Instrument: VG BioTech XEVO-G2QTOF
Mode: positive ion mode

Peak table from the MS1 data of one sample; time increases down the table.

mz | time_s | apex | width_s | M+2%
213.890 | 776 | 1.7e2 | 7 | -
313.819 | 776 | 1.7e2 | 4 | -
108.963 | 776 | 1.4e2 | 16 | -
258.894 | 776 | 1.4e2 | 3 | -
90.505 | 778 | 5.5e2 | 4 | -
144.981 | 778 | 4.4e2 | 6 | -
186.981 | 778 | 4.4e2 | 10 | -
115.964 | 778 | 2.4e2 | 4 | -
90.006 | 778 | 2.3e2 | 4 | -
141.981 | 778 | 2.3e2 | 10 | -
127.970 | 778 | 2.1e2 | 12 | -
242.881 | 778 | 1.7e2 | 5 | -
239.888 | 778 | 1.6e2 | 4 | -
197.992 | 778 | 1.4e2 | 4 | -
190.972 | 778 | 1.3e2 | 6 | -
143.039 | 778 | 4.5e2 | 6 | -
98.512 | 778 | 3.6e2 | 8 | -
144.984 | 778 | 3.4e2 | 8 | -
153.012 | 778 | 1.5e2 | 4 | -
156.989 | 779 | 3.4e2 | 6 | -
146.980 | 779 | 2.3e2 | 6 | -
168.001 | 779 | 2.2e2 | 4 | -
125.965 | 779 | 2.2e2 | 13 | -
131.534 | 779 | 1.2e2 | 11 | -
110.521 | 780 | 5.0e2 | 11 | -
169.964 | 780 | 3.0e2 | 5 | -
183.988 | 780 | 2.8e2 | 3 | -
193.926 | 780 | 2.4e2 | 5 | -
155.992 | 780 | 1.6e2 | 7 | -
199.032 | 780 | 1.2e2 | 5 | -
169.976 | 780 | 7.6e2 | 15 | -
258.883 | 780 | 2.5e2 | 5 | -
147.972 | 780 | 1.4e2 | 3 | -
109.522 | 781 | 1.4e2 | 4 | -
109.022 | 782 | 3.2e2 | 11 | -
90.506 | 782 | 2.8e2 | 5 | -
149.932 | 782 | 1.9e2 | 6 | -
234.948 | 782 | 2.6e2 | 11 | -
180.988 | 782 | 2.2e2 | 12 | -
137.986 | 782 | 2.1e2 | 14 | -
111.975 | 782 | 1.9e2 | 5 | -
155.970 | 782 | 1.7e2 | 12 | -
172.952 | 782 | 1.4e2 | 4 | -
187.953 | 783 | 1.4e2 | 5 | -
131.928 | 783 | 1.3e2 | 7 | -
143.041 | 784 | 2.7e2 | 5 | -
111.982 | 784 | 2.1e2 | 15 | -
97.967 | 784 | 1.7e2 | 6 | -
181.982 | 784 | 1.5e2 | 5 | -
169.967 | 786 | 3.3e2 | 5 | -
147.929 | 786 | 1.7e2 | 6 | -
128.973 | 786 | 1.6e2 | 11 | -
202.950 | 787 | 4.0e2 | 6 | -
183.987 | 787 | 3.1e2 | 11 | -
143.038 | 787 | 2.2e2 | 9 | -
131.968 | 787 | 1.8e2 | 14 | -
187.959 | 787 | 1.7e2 | 3 | -
174.953 | 787 | 1.5e2 | 11 | -
149.988 | 787 | 1.3e2 | 10 | -
154.965 | 788 | 4.8e2 | 17 | -
199.988 | 788 | 4.5e2 | 12 | -
114.970 | 788 | 1.8e2 | 13 | -
200.963 | 788 | 1.3e2 | 10 | -
112.953 | 789 | 1.9e2 | 9 | -
238.930 | 789 | 1.3e2 | 8 | -
156.966 | 790 | 4.0e2 | 15 | -
210.924 | 790 | 1.6e2 | 5 | -
193.934 | 790 | 1.3e2 | 8 | -
97.972 | 791 | 1.8e2 | 7 | -
303.883 | 791 | 1.8e2 | 5 | -
149.928 | 791 | 1.6e2 | 6 | -
96.960 | 793 | 4.5e2 | 9 | -
145.953 | 793 | 1.9e2 | 8 | -
113.017 | 793 | 1.8e2 | 7 | -
111.968 | 793 | 1.3e2 | 5 | -
90.006 | 793 | 1.3e2 | 11 | -
143.959 | 794 | 3.8e2 | 8 | -
163.938 | 794 | 1.6e2 | 5 | -
147.967 | 794 | 1.5e2 | 6 | -
147.928 | 795 | 1.5e2 | 5 | -
144.982 | 795 | 1.3e2 | 4 | -
169.974 | 795 | 4.8e2 | 9 | -
199.984 | 795 | 3.9e2 | 9 | -
195.990 | 795 | 1.5e2 | 4 | -
147.928 | 796 | 1.5e2 | 5 | -
90.508 | 796 | 1.4e2 | 2 | -
195.996 | 798 | 1.9e2 | 3 | -
180.991 | 798 | 1.3e2 | 6 | -
258.885 | 798 | 3.9e2 | 9 | -
128.970 | 798 | 1.6e2 | 17 | -
159.965 | 799 | 6.3e2 | 19 | -
200.989 | 799 | 1.2e2 | 6 | -
163.940 | 799 | 3.0e2 | 2 | -
102.011 | 799 | 1.4e2 | 8 | -
135.944 | 800 | 3.3e2 | 5 | -
114.965 | 800 | 1.9e2 | 3 | -
111.985 | 800 | 1.8e2 | 11 | -
184.959 | 800 | 1.5e2 | 10 | -
140.994 | 800 | 1.4e2 | 4 | -
126.954 | 800 | 1.2e2 | 6 | -
